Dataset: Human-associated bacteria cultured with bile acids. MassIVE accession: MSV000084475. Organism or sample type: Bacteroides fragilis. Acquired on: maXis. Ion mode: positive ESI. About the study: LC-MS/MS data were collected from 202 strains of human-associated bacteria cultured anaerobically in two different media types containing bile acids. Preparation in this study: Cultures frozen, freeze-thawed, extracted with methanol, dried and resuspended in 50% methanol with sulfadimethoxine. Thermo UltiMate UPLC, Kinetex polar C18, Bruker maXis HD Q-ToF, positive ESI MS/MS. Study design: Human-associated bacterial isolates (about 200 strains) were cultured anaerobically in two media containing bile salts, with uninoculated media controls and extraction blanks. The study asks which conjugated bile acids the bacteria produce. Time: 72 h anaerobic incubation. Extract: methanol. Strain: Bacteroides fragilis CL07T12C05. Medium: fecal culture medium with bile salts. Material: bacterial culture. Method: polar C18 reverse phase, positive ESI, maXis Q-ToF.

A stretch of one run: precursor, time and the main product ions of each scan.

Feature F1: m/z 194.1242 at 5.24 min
pico m/z 135.0444, int. 100; pico m/z 107.0493, int. 78; pico m/z 133.9596, int. 14; pico m/z 91.9031, int. 13; pico m/z 170.9112, int. 13; pico m/z 82.9362, int. 12; pico m/z 93.9930, int. 11; pico m/z 108.0547, int. 11; pico m/z 151.0653, int. 10; pico m/z 133.0749, int. 10;
pico m/z 113.9647, int. 10; pico m/z 172.9117, int. 10; pico m/z 107.0089, int. 9; pico m/z 106.9831, int. 9; pico m/z 92.9024, int. 8; pico m/z 118.9428, int. 8; pico m/z 134.8919, int. 8; pico m/z 135.0059, int. 8

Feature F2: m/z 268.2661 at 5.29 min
pico m/z 186.2212, int. 100; pico m/z 216.9235, int. 22; pico m/z 85.0995, int. 22; pico m/z 141.0045, int. 19; pico m/z 137.0622, int. 18; pico m/z 259.8954, int. 17; pico m/z 150.0174, int. 17; pico m/z 268.2630, int. 16; pico m/z 76.9280, int. 15; pico m/z 240.2640, int. 15;
pico m/z 179.8962, int. 14; pico m/z 167.0070, int. 14; pico m/z 182.1082, int. 13; pico m/z 179.0929, int. 12; pico m/z 184.2038, int. 12; pico m/z 232.8151, int. 12; pico m/z 173.0509, int. 12; pico m/z 184.8806, int. 12

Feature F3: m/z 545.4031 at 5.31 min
pico m/z 545.4055, int. 100; pico m/z 302.8803, int. 11; pico m/z 268.9743, int. 8; pico m/z 451.8177, int. 7; pico m/z 137.0608, int. 7; pico m/z 267.9228, int. 7; pico m/z 423.7049, int. 7; pico m/z 432.1952, int. 7; pico m/z 467.0671, int. 7; pico m/z 498.9802, int. 6;
pico m/z 230.9243, int. 6; pico m/z 121.0281, int. 6; pico m/z 308.9811, int. 6; pico m/z 476.7464, int. 6; pico m/z 364.8496, int. 5; pico m/z 456.9485, int. 5; pico m/z 490.6000, int. 5; pico m/z 312.8970, int. 5

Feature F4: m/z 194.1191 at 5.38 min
pico m/z 135.0445, int. 100; pico m/z 107.0498, int. 56; pico m/z 84.9592, int. 28; pico m/z 136.0483, int. 20; pico m/z 170.9132, int. 13; pico m/z 101.0074, int. 12; pico m/z 113.9136, int. 9; pico m/z 175.1147, int. 9; pico m/z 110.9414, int. 9; pico m/z 118.9194, int. 9;
pico m/z 136.9312, int. 9; pico m/z 135.0947, int. 8; pico m/z 190.9645, int. 7; pico m/z 154.9356, int. 7; pico m/z 136.0796, int. 7; pico m/z 119.9310, int. 7; pico m/z 186.9313, int. 7; pico m/z 108.0591, int. 7

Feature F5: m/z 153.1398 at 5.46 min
pico m/z 153.1369, int. 100; pico m/z 84.9642, int. 16; pico m/z 98.0829, int. 13; pico m/z 88.9905, int. 13; pico m/z 121.9039, int. 11; pico m/z 99.0926, int. 11; pico m/z 131.9977, int. 9; pico m/z 96.0820, int. 8; pico m/z 126.0361, int. 8

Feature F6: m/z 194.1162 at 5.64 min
pico m/z 135.0434, int. 100; pico m/z 107.0502, int. 82; pico m/z 194.1176, int. 21; pico m/z 172.9565, int. 19; pico m/z 121.0319, int. 13; pico m/z 128.0683, int. 11; pico m/z 136.0953, int. 10; pico m/z 151.9327, int. 10; pico m/z 185.0299, int. 9; pico m/z 136.9297, int. 9;
pico m/z 120.9940, int. 9; pico m/z 95.0476, int. 8; pico m/z 178.9140, int. 8; pico m/z 117.0207, int. 7; pico m/z 130.9975, int. 7; pico m/z 81.9379, int. 7; pico m/z 136.0402, int. 6; pico m/z 180.8987, int. 6

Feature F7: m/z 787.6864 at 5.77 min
pico m/z 184.0746, int. 100; pico m/z 144.0674, int. 22; pico m/z 529.9632, int. 18; pico m/z 468.7104, int. 15; pico m/z 704.9475, int. 14; pico m/z 397.8038, int. 13; pico m/z 82.9446, int. 13; pico m/z 414.9139, int. 13; pico m/z 507.2191, int. 13; pico m/z 713.9390, int. 12;
pico m/z 371.1835, int. 11; pico m/z 512.4656, int. 11; pico m/z 228.1673, int. 10; pico m/z 419.0570, int. 10; pico m/z 212.9811, int. 10; pico m/z 709.7572, int. 10; pico m/z 442.9585, int. 10; pico m/z 622.0145, int. 10

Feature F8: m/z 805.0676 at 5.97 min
pico m/z 415.2823, int. 100; pico m/z 416.2848, int. 21; pico m/z 433.2927, int. 15; pico m/z 357.2789, int. 6; pico m/z 608.4186, int. 6

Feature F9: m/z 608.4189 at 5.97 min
pico m/z 357.2788, int. 100; pico m/z 358.2823, int. 22; pico m/z 449.2559, int. 22; pico m/z 431.2485, int. 10; pico m/z 467.2711, int. 9; pico m/z 339.2689, int. 8; pico m/z 412.2724, int. 6; pico m/z 450.2632, int. 6; pico m/z 608.4185, int. 5; pico m/z 359.2893, int. 4;
pico m/z 432.2512, int. 4

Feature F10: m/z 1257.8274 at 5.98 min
pico m/z 473.2410, int. 100; pico m/z 475.2401, int. 32; pico m/z 474.2451, int. 26; pico m/z 865.5306, int. 7; pico m/z 476.2429, int. 6

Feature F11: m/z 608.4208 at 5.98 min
pico m/z 357.2788, int. 100; pico m/z 358.2844, int. 25; pico m/z 449.2590, int. 19; pico m/z 431.2436, int. 15; pico m/z 467.2670, int. 13; pico m/z 450.2635, int. 7; pico m/z 247.1678, int. 5; pico m/z 175.1485, int. 5; pico m/z 261.1842, int. 5; pico m/z 412.7659, int. 4;
pico m/z 215.1766, int. 4; pico m/z 412.2734, int. 4; pico m/z 432.2547, int. 4; pico m/z 468.2827, int. 4

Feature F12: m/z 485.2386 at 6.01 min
pico m/z 437.2646, int. 100; pico m/z 411.1977, int. 26; pico m/z 438.2663, int. 22; pico m/z 412.2024, int. 15; pico m/z 409.1976, int. 15; pico m/z 429.2060, int. 14; pico m/z 357.2791, int. 14; pico m/z 455.2740, int. 14; pico m/z 410.1879, int. 12; pico m/z 335.2263, int. 10;
pico m/z 446.2241, int. 9; pico m/z 427.1910, int. 8; pico m/z 406.1593, int. 8; pico m/z 329.0096, int. 8; pico m/z 408.1754, int. 8; pico m/z 216.0705, int. 8; pico m/z 310.8859, int. 7; pico m/z 444.2117, int. 7

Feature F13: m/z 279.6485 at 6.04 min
pico m/z 184.0730, int. 100; pico m/z 112.9918, int. 27; pico m/z 216.9757, int. 26; pico m/z 104.1085, int. 24; pico m/z 225.1330, int. 22; pico m/z 162.9471, int. 21; pico m/z 192.0788, int. 19; pico m/z 228.9791, int. 18; pico m/z 240.0997, int. 17; pico m/z 198.9140, int. 15;
pico m/z 152.9289, int. 14; pico m/z 175.0442, int. 14; pico m/z 175.1494, int. 14; pico m/z 151.0686, int. 14; pico m/z 107.0881, int. 13; pico m/z 108.8702, int. 13; pico m/z 163.0186, int. 12; pico m/z 195.0644, int. 12

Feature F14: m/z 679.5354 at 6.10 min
pico m/z 538.5197, int. 100; pico m/z 539.5207, int. 20; pico m/z 520.5047, int. 11; pico m/z 540.5342, int. 9; pico m/z 326.3017, int. 7; pico m/z 312.2931, int. 6; pico m/z 81.0718, int. 5; pico m/z 294.2895, int. 5; pico m/z 503.1307, int. 5; pico m/z 442.7841, int. 5;
pico m/z 263.0847, int. 4; pico m/z 565.0839, int. 4; pico m/z 253.2746, int. 4; pico m/z 521.0960, int. 4; pico m/z 500.1188, int. 4

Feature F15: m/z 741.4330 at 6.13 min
pico m/z 741.4299, int. 100; pico m/z 609.0273, int. 13; pico m/z 738.4984, int. 12; pico m/z 161.9821, int. 11; pico m/z 652.3666, int. 11; pico m/z 330.9164, int. 11; pico m/z 115.9680, int. 10; pico m/z 264.2832, int. 10; pico m/z 739.3216, int. 10; pico m/z 240.0255, int. 10;
pico m/z 332.9584, int. 10; pico m/z 415.1108, int. 9; pico m/z 509.1047, int. 9; pico m/z 624.0984, int. 9; pico m/z 708.7174, int. 9; pico m/z 595.6441, int. 9; pico m/z 518.8186, int. 9; pico m/z 498.2443, int. 8

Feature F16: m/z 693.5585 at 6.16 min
pico m/z 552.5370, int. 100; pico m/z 326.3029, int. 25; pico m/z 327.3159, int. 17; pico m/z 264.2640, int. 16; pico m/z 261.1353, int. 16; pico m/z 553.5482, int. 15; pico m/z 328.0746, int. 13; pico m/z 451.1724, int. 13; pico m/z 534.5082, int. 12; pico m/z 400.8015, int. 12;
pico m/z 419.2207, int. 12; pico m/z 590.9460, int. 12; pico m/z 517.1410, int. 11; pico m/z 555.5664, int. 11; pico m/z 459.0465, int. 11; pico m/z 673.1329, int. 11; pico m/z 466.8149, int. 10; pico m/z 309.2902, int. 10

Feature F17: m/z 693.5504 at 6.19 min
pico m/z 552.5334, int. 100; pico m/z 553.5349, int. 50; pico m/z 326.3010, int. 23; pico m/z 381.0056, int. 16; pico m/z 216.9249, int. 15; pico m/z 269.0727, int. 15; pico m/z 282.2854, int. 14; pico m/z 308.2968, int. 14; pico m/z 457.1333, int. 14; pico m/z 586.0842, int. 14;
pico m/z 378.0577, int. 14; pico m/z 515.2488, int. 13; pico m/z 554.5196, int. 13; pico m/z 233.9245, int. 11; pico m/z 338.9045, int. 11; pico m/z 398.1613, int. 11; pico m/z 535.5177, int. 11; pico m/z 364.9468, int. 11

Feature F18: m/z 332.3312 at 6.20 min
pico m/z 240.2697, int. 100; pico m/z 91.0548, int. 95; pico m/z 332.3334, int. 63; pico m/z 222.8872, int. 15; pico m/z 215.0356, int. 11; pico m/z 161.0599, int. 11; pico m/z 84.0836, int. 10; pico m/z 226.8951, int. 10; pico m/z 191.9359, int. 10; pico m/z 101.0464, int. 9;
pico m/z 154.9425, int. 9; pico m/z 166.8774, int. 9; pico m/z 281.8994, int. 9; pico m/z 167.1575, int. 9; pico m/z 286.0134, int. 9; pico m/z 225.0383, int. 8; pico m/z 82.0702, int. 8; pico m/z 254.8723, int. 8

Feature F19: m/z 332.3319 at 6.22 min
pico m/z 91.0545, int. 100; pico m/z 240.2709, int. 72; pico m/z 332.3278, int. 68; pico m/z 330.3344, int. 14; pico m/z 328.7991, int. 10; pico m/z 98.9605, int. 10; pico m/z 226.8456, int. 10; pico m/z 171.0038, int. 9; pico m/z 140.0113, int. 8; pico m/z 122.9900, int. 8;
pico m/z 226.1306, int. 8; pico m/z 276.8913, int. 8; pico m/z 241.2737, int. 8; pico m/z 269.1872, int. 8; pico m/z 286.8034, int. 8; pico m/z 119.0733, int. 7; pico m/z 210.9117, int. 7; pico m/z 233.1578, int. 7

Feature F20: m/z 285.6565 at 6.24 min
pico m/z 152.0572, int. 100; pico m/z 262.9870, int. 89; pico m/z 243.1351, int. 61; pico m/z 196.9551, int. 49; pico m/z 125.9828, int. 48; pico m/z 219.8748, int. 43; pico m/z 104.1078, int. 43; pico m/z 230.8562, int. 41; pico m/z 81.0713, int. 40; pico m/z 99.0815, int. 40;
pico m/z 167.0428, int. 36; pico m/z 175.1699, int. 35; pico m/z 197.0195, int. 34; pico m/z 257.0233, int. 34; pico m/z 184.0664, int. 33; pico m/z 238.9125, int. 31; pico m/z 174.9609, int. 30; pico m/z 139.0029, int. 30

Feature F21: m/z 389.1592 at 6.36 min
pico m/z 247.0430, int. 100; pico m/z 229.0345, int. 66; pico m/z 305.0654, int. 43; pico m/z 323.0724, int. 41; pico m/z 211.0232, int. 35; pico m/z 325.0776, int. 24; pico m/z 91.0533, int. 16; pico m/z 230.0341, int. 14; pico m/z 248.0496, int. 13; pico m/z 269.0429, int. 12;
pico m/z 287.0541, int. 12; pico m/z 177.0967, int. 11; pico m/z 249.0516, int. 11; pico m/z 184.0743, int. 9; pico m/z 255.9719, int. 9; pico m/z 271.0550, int. 9; pico m/z 355.2492, int. 9; pico m/z 185.0666, int. 8

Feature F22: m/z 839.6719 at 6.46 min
pico m/z 184.0744, int. 100; pico m/z 656.5952, int. 65; pico m/z 780.5951, int. 60; pico m/z 839.6688, int. 44; pico m/z 781.5943, int. 35; pico m/z 658.6064, int. 18; pico m/z 657.6034, int. 17; pico m/z 782.5899, int. 16; pico m/z 654.6136, int. 14; pico m/z 575.5167, int. 8;
pico m/z 837.6328, int. 7; pico m/z 653.5998, int. 7; pico m/z 86.0980, int. 5; pico m/z 362.1514, int. 5; pico m/z 522.2083, int. 5; pico m/z 146.9836, int. 5; pico m/z 500.2762, int. 5; pico m/z 837.0822, int. 5

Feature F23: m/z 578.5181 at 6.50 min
pico m/z 578.5192, int. 100; pico m/z 163.1583, int. 11; pico m/z 343.0883, int. 10; pico m/z 519.2816, int. 9; pico m/z 184.0672, int. 9; pico m/z 117.9996, int. 8; pico m/z 286.8365, int. 8; pico m/z 97.1023, int. 8; pico m/z 300.8011, int. 8; pico m/z 450.1093, int. 8;
pico m/z 184.0520, int. 8; pico m/z 410.2168, int. 8; pico m/z 561.0225, int. 7; pico m/z 452.1823, int. 7; pico m/z 133.0609, int. 7; pico m/z 373.6584, int. 7; pico m/z 421.2074, int. 7; pico m/z 483.1434, int. 7

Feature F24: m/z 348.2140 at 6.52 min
pico m/z 348.2146, int. 100; pico m/z 279.1131, int. 13; pico m/z 156.8917, int. 13; pico m/z 81.0700, int. 12; pico m/z 138.1259, int. 12; pico m/z 281.1473, int. 12; pico m/z 309.0929, int. 11; pico m/z 346.2530, int. 10; pico m/z 225.1413, int. 9; pico m/z 229.0459, int. 9;
pico m/z 121.1010, int. 9; pico m/z 268.3007, int. 8; pico m/z 305.9237, int. 8; pico m/z 263.0356, int. 8; pico m/z 292.2388, int. 8; pico m/z 214.0752, int. 7; pico m/z 266.2812, int. 7; pico m/z 230.9999, int. 6

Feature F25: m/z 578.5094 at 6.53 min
pico m/z 578.5123, int. 100; pico m/z 279.1584, int. 16; pico m/z 369.1939, int. 9; pico m/z 161.8876, int. 7; pico m/z 576.4294, int. 7; pico m/z 403.2704, int. 7; pico m/z 409.2592, int. 7; pico m/z 261.1813, int. 6; pico m/z 269.1219, int. 6; pico m/z 280.1595, int. 6;
pico m/z 221.0760, int. 6; pico m/z 162.9028, int. 6; pico m/z 361.3274, int. 6; pico m/z 409.1740, int. 6; pico m/z 161.0937, int. 6; pico m/z 388.6793, int. 6; pico m/z 413.3121, int. 6; pico m/z 233.1599, int. 6

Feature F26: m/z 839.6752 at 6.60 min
pico m/z 184.0741, int. 100; pico m/z 780.5859, int. 71; pico m/z 656.5978, int. 54; pico m/z 657.5977, int. 26; pico m/z 781.5887, int. 25; pico m/z 86.0962, int. 12; pico m/z 778.6050, int. 9; pico m/z 658.6016, int. 9; pico m/z 782.6058, int. 8; pico m/z 657.5295, int. 6;
pico m/z 265.2743, int. 4; pico m/z 146.9835, int. 4; pico m/z 223.8853, int. 4; pico m/z 163.1499, int. 4

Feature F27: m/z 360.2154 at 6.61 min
pico m/z 360.2157, int. 100; pico m/z 90.9743, int. 15; pico m/z 197.1113, int. 12; pico m/z 315.2698, int. 10; pico m/z 149.0858, int. 10; pico m/z 80.9952, int. 9; pico m/z 95.0865, int. 9; pico m/z 163.1497, int. 8; pico m/z 238.0127, int. 8; pico m/z 80.9465, int. 8;
pico m/z 163.0761, int. 8; pico m/z 83.0859, int. 8; pico m/z 264.2681, int. 7; pico m/z 85.1016, int. 7; pico m/z 263.2077, int. 7; pico m/z 231.0814, int. 7; pico m/z 345.1988, int. 7; pico m/z 196.1419, int. 6

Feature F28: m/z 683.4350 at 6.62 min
pico m/z 539.5243, int. 100; pico m/z 683.4354, int. 60; pico m/z 538.5172, int. 53; pico m/z 540.5269, int. 14; pico m/z 294.2751, int. 10; pico m/z 520.5105, int. 10; pico m/z 521.5143, int. 10; pico m/z 312.2903, int. 9; pico m/z 313.2906, int. 6; pico m/z 541.5172, int. 6;
pico m/z 644.4618, int. 6; pico m/z 312.9863, int. 5; pico m/z 487.2809, int. 5; pico m/z 442.6908, int. 5; pico m/z 153.0930, int. 5; pico m/z 84.0434, int. 5; pico m/z 619.4874, int. 5; pico m/z 638.7720, int. 5

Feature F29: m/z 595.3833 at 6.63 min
pico m/z 595.3804, int. 100; pico m/z 593.4144, int. 11; pico m/z 104.1073, int. 10; pico m/z 346.7831, int. 6; pico m/z 591.8622, int. 6; pico m/z 134.0904, int. 6; pico m/z 393.2219, int. 6; pico m/z 409.1488, int. 6; pico m/z 537.2940, int. 6; pico m/z 260.0012, int. 5;
pico m/z 313.2885, int. 5; pico m/z 79.0535, int. 5; pico m/z 326.8152, int. 5; pico m/z 518.3367, int. 5; pico m/z 321.2438, int. 5; pico m/z 313.2556, int. 5; pico m/z 121.0317, int. 5; pico m/z 422.2563, int. 5

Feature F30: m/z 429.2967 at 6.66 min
pico m/z 429.2958, int. 100; pico m/z 407.3006, int. 10; pico m/z 221.0148, int. 10; pico m/z 333.0823, int. 10; pico m/z 97.0099, int. 9; pico m/z 135.0893, int. 9; pico m/z 90.9753, int. 9; pico m/z 223.1061, int. 9; pico m/z 256.8943, int. 9; pico m/z 190.9978, int. 8;
pico m/z 389.2729, int. 8; pico m/z 180.9587, int. 8; pico m/z 238.1365, int. 8; pico m/z 184.1259, int. 8; pico m/z 275.1996, int. 8; pico m/z 209.0078, int. 7; pico m/z 406.3870, int. 7; pico m/z 359.1084, int. 7

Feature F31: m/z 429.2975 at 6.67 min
pico m/z 429.3013, int. 100; pico m/z 184.8889, int. 19; pico m/z 427.2784, int. 18; pico m/z 119.0952, int. 16; pico m/z 324.3145, int. 15; pico m/z 297.2803, int. 14; pico m/z 304.1520, int. 14; pico m/z 133.0616, int. 13; pico m/z 258.2777, int. 13; pico m/z 235.0078, int. 12;
pico m/z 163.0745, int. 12; pico m/z 163.1487, int. 12; pico m/z 247.1619, int. 12; pico m/z 281.2660, int. 12; pico m/z 195.1389, int. 11; pico m/z 209.0823, int. 11; pico m/z 228.1494, int. 11; pico m/z 231.1370, int. 11

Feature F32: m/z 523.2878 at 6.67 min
pico m/z 523.2885, int. 100; pico m/z 184.0735, int. 68; pico m/z 264.2678, int. 37; pico m/z 104.1050, int. 29; pico m/z 282.2821, int. 27; pico m/z 252.2691, int. 14; pico m/z 467.2231, int. 13; pico m/z 265.2705, int. 9; pico m/z 185.0767, int. 9; pico m/z 224.0651, int. 8;
pico m/z 186.0713, int. 8; pico m/z 292.2694, int. 7; pico m/z 135.1191, int. 7; pico m/z 205.0430, int. 7; pico m/z 259.1196, int. 7; pico m/z 459.8188, int. 7; pico m/z 461.2578, int. 7; pico m/z 255.1715, int. 7

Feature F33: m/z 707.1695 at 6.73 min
pico m/z 184.0732, int. 100; pico m/z 707.1664, int. 93; pico m/z 185.0716, int. 17; pico m/z 204.0897, int. 10; pico m/z 264.2682, int. 6; pico m/z 86.0972, int. 5; pico m/z 338.3087, int. 5; pico m/z 269.1240, int. 5; pico m/z 282.2837, int. 5; pico m/z 569.3194, int. 5;
pico m/z 168.0601, int. 5; pico m/z 356.0711, int. 5; pico m/z 358.0566, int. 5; pico m/z 703.5818, int. 4; pico m/z 115.9614, int. 4; pico m/z 298.0821, int. 4; pico m/z 301.0443, int. 4; pico m/z 690.4504, int. 4

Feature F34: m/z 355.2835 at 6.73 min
pico m/z 355.2792, int. 100; pico m/z 95.0858, int. 11; pico m/z 175.1567, int. 10; pico m/z 145.1077, int. 8; pico m/z 215.1859, int. 7; pico m/z 353.2680, int. 7; pico m/z 85.1010, int. 7; pico m/z 127.1532, int. 7; pico m/z 149.1291, int. 7; pico m/z 117.0705, int. 7;
pico m/z 296.0756, int. 7; pico m/z 326.9138, int. 6; pico m/z 167.0404, int. 6; pico m/z 297.2471, int. 6; pico m/z 263.2169, int. 6; pico m/z 133.0734, int. 6; pico m/z 195.1400, int. 5; pico m/z 353.1106, int. 5

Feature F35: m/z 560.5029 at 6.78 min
pico m/z 560.5024, int. 100; pico m/z 185.0471, int. 6; pico m/z 510.2015, int. 6; pico m/z 97.1062, int. 5; pico m/z 267.1350, int. 5; pico m/z 521.5274, int. 5; pico m/z 184.8884, int. 5; pico m/z 87.9765, int. 5; pico m/z 455.3579, int. 5; pico m/z 359.8062, int. 4;
pico m/z 266.2888, int. 4; pico m/z 454.1380, int. 4; pico m/z 557.6119, int. 4; pico m/z 414.3778, int. 4; pico m/z 553.8701, int. 4; pico m/z 375.7377, int. 4; pico m/z 101.0793, int. 4; pico m/z 184.0747, int. 4

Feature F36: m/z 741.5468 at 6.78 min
pico m/z 558.4849, int. 100; pico m/z 682.4832, int. 56; pico m/z 559.4916, int. 37; pico m/z 264.2704, int. 27; pico m/z 741.5549, int. 22; pico m/z 683.4878, int. 21; pico m/z 738.5200, int. 16; pico m/z 737.5224, int. 15; pico m/z 184.0757, int. 15; pico m/z 739.6606, int. 13;
pico m/z 560.5004, int. 13; pico m/z 252.2717, int. 10; pico m/z 86.0964, int. 9; pico m/z 185.9926, int. 9; pico m/z 331.2331, int. 8; pico m/z 605.5475, int. 7; pico m/z 236.2349, int. 7; pico m/z 738.6670, int. 7

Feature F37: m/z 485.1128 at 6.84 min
pico m/z 485.1062, int. 100; pico m/z 80.9459, int. 47; pico m/z 145.0150, int. 28; pico m/z 226.0515, int. 28; pico m/z 282.0409, int. 28; pico m/z 246.2423, int. 28; pico m/z 165.0491, int. 27; pico m/z 194.0389, int. 27; pico m/z 222.2309, int. 27; pico m/z 111.1200, int. 26;
pico m/z 163.1490, int. 26; pico m/z 294.0972, int. 26; pico m/z 81.0703, int. 24; pico m/z 115.0727, int. 24; pico m/z 193.0833, int. 24; pico m/z 220.9381, int. 22; pico m/z 225.0727, int. 22; pico m/z 198.9418, int. 22

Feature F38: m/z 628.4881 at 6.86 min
pico m/z 560.5032, int. 100; pico m/z 561.5054, int. 38; pico m/z 562.5039, int. 16; pico m/z 382.3224, int. 7; pico m/z 270.2062, int. 6; pico m/z 256.2720, int. 6; pico m/z 558.4578, int. 5; pico m/z 343.1341, int. 5; pico m/z 559.2418, int. 5; pico m/z 138.0613, int. 5;
pico m/z 272.0796, int. 4; pico m/z 204.0679, int. 4; pico m/z 184.0718, int. 4; pico m/z 625.3349, int. 4; pico m/z 431.0371, int. 4

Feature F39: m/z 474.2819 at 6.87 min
pico m/z 474.2803, int. 100; pico m/z 420.2342, int. 66; pico m/z 472.3352, int. 55; pico m/z 471.3313, int. 42; pico m/z 167.0694, int. 34; pico m/z 107.0859, int. 33; pico m/z 240.2399, int. 33; pico m/z 276.9959, int. 32; pico m/z 399.7885, int. 32; pico m/z 409.2088, int. 30;
pico m/z 241.0925, int. 30; pico m/z 108.0484, int. 28; pico m/z 248.1624, int. 28; pico m/z 250.1749, int. 28; pico m/z 224.0708, int. 28; pico m/z 208.9047, int. 27; pico m/z 306.2114, int. 27; pico m/z 344.1286, int. 27

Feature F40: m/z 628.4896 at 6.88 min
pico m/z 560.5002, int. 100; pico m/z 561.5071, int. 53; pico m/z 264.2694, int. 28; pico m/z 312.3016, int. 9; pico m/z 562.5121, int. 9; pico m/z 382.3304, int. 7; pico m/z 226.9544, int. 7; pico m/z 333.1835, int. 6; pico m/z 613.5844, int. 6; pico m/z 121.1014, int. 5;
pico m/z 197.9857, int. 5; pico m/z 311.2915, int. 5; pico m/z 237.2002, int. 5; pico m/z 622.0242, int. 5; pico m/z 378.2819, int. 5; pico m/z 176.0393, int. 5; pico m/z 390.1777, int. 5; pico m/z 234.0959, int. 5

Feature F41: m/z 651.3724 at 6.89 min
pico m/z 651.3710, int. 100; pico m/z 648.4965, int. 7; pico m/z 595.3082, int. 7; pico m/z 649.4489, int. 6; pico m/z 596.3030, int. 5; pico m/z 509.4539, int. 5; pico m/z 311.2940, int. 4; pico m/z 648.4463, int. 3; pico m/z 264.2716, int. 3; pico m/z 184.0762, int. 3;
pico m/z 510.4523, int. 3; pico m/z 648.6282, int. 2; pico m/z 99.0819, int. 2; pico m/z 370.0665, int. 2; pico m/z 126.0358, int. 2; pico m/z 298.1323, int. 2; pico m/z 194.1962, int. 2; pico m/z 203.1817, int. 2

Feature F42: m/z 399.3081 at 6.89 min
pico m/z 399.3049, int. 100; pico m/z 298.2737, int. 16; pico m/z 184.0739, int. 15; pico m/z 123.0824, int. 9; pico m/z 264.2712, int. 9; pico m/z 299.2811, int. 8; pico m/z 121.1044, int. 7; pico m/z 217.1079, int. 6; pico m/z 252.2657, int. 6; pico m/z 339.8341, int. 6;
pico m/z 296.2571, int. 5; pico m/z 110.0703, int. 4; pico m/z 115.9644, int. 4; pico m/z 253.2721, int. 4; pico m/z 348.0965, int. 4; pico m/z 84.0825, int. 4; pico m/z 125.9911, int. 4; pico m/z 148.9614, int. 4

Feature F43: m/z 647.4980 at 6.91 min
pico m/z 647.4957, int. 100; pico m/z 335.1953, int. 43; pico m/z 595.3120, int. 24; pico m/z 184.0709, int. 17; pico m/z 267.1159, int. 17; pico m/z 382.3328, int. 15; pico m/z 288.9277, int. 15; pico m/z 560.5016, int. 13; pico m/z 266.1677, int. 12; pico m/z 406.3126, int. 11;
pico m/z 644.4530, int. 10; pico m/z 211.0476, int. 10; pico m/z 215.0267, int. 10; pico m/z 388.2502, int. 9; pico m/z 235.1303, int. 9; pico m/z 246.0548, int. 9; pico m/z 419.0577, int. 9; pico m/z 448.3202, int. 9

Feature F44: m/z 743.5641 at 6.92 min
pico m/z 743.5640, int. 100; pico m/z 558.4841, int. 25; pico m/z 184.0720, int. 17; pico m/z 682.4772, int. 16; pico m/z 683.4989, int. 16; pico m/z 86.0974, int. 7; pico m/z 741.5428, int. 6; pico m/z 605.5441, int. 5; pico m/z 560.4906, int. 5; pico m/z 264.2701, int. 4;
pico m/z 237.1091, int. 4; pico m/z 559.4825, int. 3; pico m/z 402.0335, int. 3; pico m/z 121.1058, int. 3; pico m/z 197.0562, int. 3; pico m/z 184.8934, int. 3; pico m/z 209.1135, int. 3; pico m/z 217.1766, int. 2

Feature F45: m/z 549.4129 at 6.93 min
pico m/z 549.4132, int. 100; pico m/z 119.0849, int. 87; pico m/z 419.1776, int. 41; pico m/z 547.3835, int. 36; pico m/z 293.2047, int. 30; pico m/z 299.2203, int. 30; pico m/z 111.0837, int. 22; pico m/z 265.1025, int. 21; pico m/z 358.2950, int. 21; pico m/z 137.0596, int. 20;
pico m/z 440.3939, int. 20; pico m/z 197.0939, int. 20; pico m/z 355.2827, int. 19; pico m/z 169.0840, int. 18; pico m/z 86.0970, int. 18; pico m/z 95.0519, int. 17; pico m/z 411.1722, int. 17; pico m/z 97.1006, int. 17

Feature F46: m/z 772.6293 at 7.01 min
pico m/z 264.2693, int. 100; pico m/z 184.0733, int. 46; pico m/z 265.2718, int. 30; pico m/z 252.2684, int. 26; pico m/z 574.5561, int. 26; pico m/z 592.5677, int. 15; pico m/z 282.2786, int. 10; pico m/z 253.2745, int. 9; pico m/z 562.5572, int. 8; pico m/z 575.5615, int. 8;
pico m/z 328.3227, int. 8; pico m/z 593.5719, int. 7; pico m/z 283.2847, int. 5; pico m/z 185.0766, int. 5; pico m/z 266.2762, int. 5; pico m/z 576.5660, int. 5; pico m/z 563.5608, int. 4

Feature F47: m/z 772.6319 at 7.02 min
pico m/z 264.2691, int. 100; pico m/z 184.0739, int. 39; pico m/z 574.5596, int. 28; pico m/z 252.2691, int. 26; pico m/z 265.2707, int. 20; pico m/z 282.2809, int. 14; pico m/z 592.5662, int. 10; pico m/z 575.5607, int. 10; pico m/z 562.5582, int. 9; pico m/z 593.5732, int. 8;
pico m/z 754.6255, int. 7; pico m/z 253.2721, int. 5; pico m/z 576.5745, int. 4

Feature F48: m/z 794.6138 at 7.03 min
pico m/z 794.6151, int. 100; pico m/z 791.4949, int. 11; pico m/z 184.0724, int. 8; pico m/z 723.5053, int. 6; pico m/z 185.0788, int. 3; pico m/z 724.5126, int. 3; pico m/z 792.4788, int. 2; pico m/z 792.5207, int. 2; pico m/z 437.2110, int. 1; pico m/z 553.1804, int. 1;
pico m/z 566.5428, int. 1; pico m/z 187.0844, int. 1; pico m/z 725.5085, int. 1; pico m/z 723.3059, int. 1; pico m/z 95.0882, int. 1; pico m/z 613.5718, int. 1; pico m/z 764.7001, int. 1; pico m/z 549.4308, int. 1
